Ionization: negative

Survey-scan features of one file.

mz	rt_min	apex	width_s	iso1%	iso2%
538.906	1.67	4.3e1	5	-	-
162.897	1.67	1.0e1	4	-	-
757.005	1.67	5.4e1	4	-	-
161.987	1.67	5.2e1	5	-	-
388.917	1.67	4.3e1	5	-	-
739.044	1.67	3.0e1	4	-	-
1195.019	1.67	1.9e1	6	-	-
116.018	1.67	1.9e1	8	-	-
829.002	1.67	1.3e1	4	-	-
278.079	1.67	1.2e1	3	-	-
266.897	1.68	4.0e1	4	-	-
756.007	1.68	3.9e1	5	-	-
930.963	1.68	1.9e1	5	-	-
358.716	1.68	1.4e1	3	-	-
1225.063	1.68	1.4e1	5	-	-
179.995	1.68	1.0e1	4	-	-
1162.042	1.69	4.6e1	7	-	-
358.316	1.69	2.7e1	3	-	-
804.988	1.69	1.7e1	7	-	-
116.927	1.69	1.6e1	7	-	-
393.042	1.69	1.6e1	3	-	-
138.958	1.69	6.1e0	4	-	-
1241.993	1.70	2.1e1	4	-	-
795.979	1.70	1.9e1	6	-	-
153.977	1.70	1.1e1	5	-	-
227.025	1.71	3.2e1	3	-	-
900.985	1.71	2.3e1	6	-	-
667.119	1.71	2.3e1	10	-	-
128.934	1.71	1.6e1	7	-	-
195.982	1.71	1.6e1	4	-	-
819.031	1.72	5.1e1	8	-	-
541.996	1.72	3.9e1	9	-	-
822.136	1.72	3.6e1	7	-	-
225.986	1.72	3.3e1	6	-	-
1174.051	1.72	2.7e1	3	-	-
897.946	1.72	2.4e1	5	-	-
1204.058	1.72	2.1e1	4	-	-
910.953	1.72	1.7e1	6	-	-
183.862	1.72	1.2e1	2	-	-
951.201	1.72	1.2e1	5	-	-
691.091	1.72	8.1e0	4	-	-
803.013	1.73	5.7e1	6	-	-
697.116	1.73	4.5e1	6	-	-
1226.043	1.73	2.8e1	5	-	-
980.878	1.73	1.8e1	6	-	-
128.034	1.73	1.4e1	9	-	-
1271.962	1.73	1.3e1	3	-	-
381.902	1.73	1.3e1	5	-	-
290.984	1.73	5.5e1	6	-	-
1224.046	1.73	5.2e1	6	-	-
928.959	1.73	4.3e1	5	-	-
308.085	1.73	4.1e1	4	-	-
825.996	1.73	3.7e1	4	-	-
898.974	1.73	3.0e1	5	-	-
557.959	1.73	2.4e1	6	-	-
370.032	1.73	1.9e1	5	-	-
276.990	1.73	1.6e1	5	-	-
441.948	1.73	1.2e1	6	-	-
195.036	1.74	5.2e1	7	-	-
210.007	1.74	3.7e1	5	-	-
929.948	1.74	2.5e1	3	-	-
116.931	1.74	1.6e1	5	-	-
347.920	1.74	1.5e1	6	-	-
528.014	1.74	1.4e1	3	-	-
488.949	1.74	1.3e1	3	-	-
538.919	1.75	5.9e1	8	-	-
247.843	1.75	4.8e1	5	-	-
927.948	1.75	4.1e1	7	-	-
440.951	1.75	3.8e1	7	-	-
828.001	1.75	3.6e1	5	-	-
452.040	1.75	3.0e1	9	-	-
430.016	1.75	2.3e1	4	-	-
343.900	1.75	2.2e1	4	-	-
932.969	1.75	1.2e1	11	-	-
393.760	1.75	7.1e0	3	-	-
722.043	1.76	1.1e1	5	-	-
137.010	1.77	3.6e1	5	-	-
196.890	1.77	1.1e1	3	-	-
631.168	1.78	3.8e1	4	-	-
679.052	1.78	1.5e1	4	-	-
1045.316	1.79	4.5e1	5	-	-
128.037	1.80	2.9e1	5	-	-
382.017	1.81	2.0e1	4	-	-
173.872	1.81	4.1e0	3	-	-
164.895	1.82	5.1e0	3	-	-
331.111	1.83	8.1e0	4	-	-
306.081	1.84	1.5e1	5	-	-
102.953	1.84	1.1e1	4	-	-
103.924	1.84	9.1e0	5	-	-
110.028	1.84	4.1e0	4	-	-
121.000	1.85	1.1e1	5	-	-
620.007	1.86	1.7e1	5	-	-
162.985	1.86	8.1e0	9	-	-
309.116	1.87	2.6e1	4	-	-
183.016	1.87	1.6e1	9	-	-
451.936	1.87	6.1e0	4	-	-
344.042	1.89	5.4e1	3	-	-
180.068	1.89	3.0e1	3	-	-
172.958	1.89	2.9e1	4	-	-
116.931	1.89	1.4e1	5	-	-
604.077	1.89	5.4e0	4	-	-
664.052	1.89	4.7e1	4	-	-
150.044	1.89	2.2e1	4	-	-
117.022	1.89	2.2e1	4	-	-
633.138	1.89	1.8e1	3	-	-
345.037	1.89	1.5e1	3	-	-
310.131	1.89	4.1e0	4	-	-
520.060	1.90	1.1e1	3	-	-
267.901	1.91	1.3e1	5	-	-
232.995	1.91	9.1e0	6	-	-
635.095	1.92	8.1e0	6	-	-
730.094	1.92	7.1e0	4	-	-
779.207	1.93	5.5e1	3	-	-
565.054	1.94	2.8e1	5	-	-
102.950	1.95	1.2e1	4	-	-
178.050	1.95	1.3e1	4	-	-
134.987	1.95	1.2e1	4	-	-
861.176	1.95	1.1e1	4	-	-
111.009	1.96	6.6e0	3	-	-
116.930	1.97	1.3e1	5	-	-
128.039	1.97	1.3e1	3	-	-
550.082	1.97	1.2e1	5	-	-
130.088	1.98	2.2e1	2	-	-
730.116	1.98	9.1e0	6	-	-
160.895	1.98	7.4e0	8	-	-
104.927	1.98	5.1e0	6	-	-
620.011	1.99	1.3e1	5	-	-
183.019	1.99	1.2e1	5	-	-
634.076	1.99	1.1e1	6	-	-
113.025	1.99	7.1e0	5	-	-
895.235	2.00	1.5e1	4	-	-
548.967	2.00	4.1e1	4	-	-
544.973	2.00	6.1e0	5	-	-
700.112	2.01	3.3e1	3	-	-
152.896	2.02	1.7e1	5	-	-
183.016	2.03	1.7e1	7	-	-
701.126	2.03	1.5e1	4	-	-
941.309	2.03	7.1e0	3	-	-
1007.268	2.04	2.6e1	4	-	-
111.011	2.04	6.1e0	4	-	-
118.995	2.04	6.1e0	5	-	-
665.077	2.05	8.7e0	6	-	-
130.089	2.06	3.8e1	3	-	-
133.050	2.06	2.5e1	4	-	-
738.103	2.06	8.1e0	3	-	-
161.048	2.06	1.2e1	5	-	-
230.008	2.06	9.1e0	3	-	-
565.038	2.07	2.4e1	6	-	-
101.942	2.07	4.1e0	5	-	-
1079.312	2.08	1.5e1	5	-	-
1007.250	2.08	1.1e1	4	-	-
698.102	2.09	1.0e1	3	-	-
162.979	2.09	7.1e0	5	-	-
777.247	2.10	1.2e1	3	-	-
162.985	2.11	9.1e0	6	-	-
520.076	2.11	1.9e1	4	-	-
550.091	2.11	1.6e1	3	-	-
183.012	2.11	1.4e1	11	-	-
1323.418	2.11	1.1e1	4	-	-
500.967	2.12	3.9e1	4	-	-
559.191	2.12	3.8e1	4	-	-
137.010	2.13	5.3e1	10	-	-
162.893	2.13	1.1e1	7	-	-
1385.910	2.13	1.0e1	3	-	-
565.046	2.14	2.5e1	7	-	-
345.922	2.14	5.3e0	5	-	-
355.101	2.16	4.2e1	5	-	-
777.218	2.16	2.3e1	5	-	-
145.932	2.16	7.0e0	7	-	-
685.187	2.16	3.3e1	5	-	-
450.057	2.17	1.4e1	6	-	-
534.094	2.18	2.8e1	5	-	-
565.035	2.18	1.6e1	5	-	-
612.143	2.18	1.2e1	5	-	-
172.955	2.18	5.1e0	5	-	-
341.099	2.19	5.1e1	5	-	-
404.044	2.19	4.4e1	3	-	-
438.043	2.19	1.7e1	5	-	-
103.921	2.19	1.3e1	5	-	-
101.028	2.21	1.3e1	4	-	-
161.046	2.22	2.5e1	3	-	-
304.074	2.22	1.8e1	3	-	-
306.084	2.22	6.1e0	3	-	-
116.930	2.22	2.0e1	5	-	-
147.067	2.22	1.8e1	3	-	-
229.022	2.22	8.1e0	7	-	-
183.016	2.23	1.6e1	4	-	-
345.909	2.25	3.3e1	5	-	-
1157.090	2.27	5.7e1	5	100	-
211.993	2.27	1.7e1	4	-	-
786.044	2.27	4.9e1	5	-	-
128.932	2.27	2.5e1	4	-	-
455.997	2.28	6.0e1	5	-	-
566.062	2.28	5.7e1	3	-	-
1492.177	2.28	5.2e1	2	-	-
1573.106	2.28	4.4e1	3	-	-
404.026	2.28	4.3e1	4	-	-
1548.095	2.28	4.3e1	4	-	-
338.970	2.28	4.1e1	4	-	-
847.029	2.28	3.8e1	4	-	-
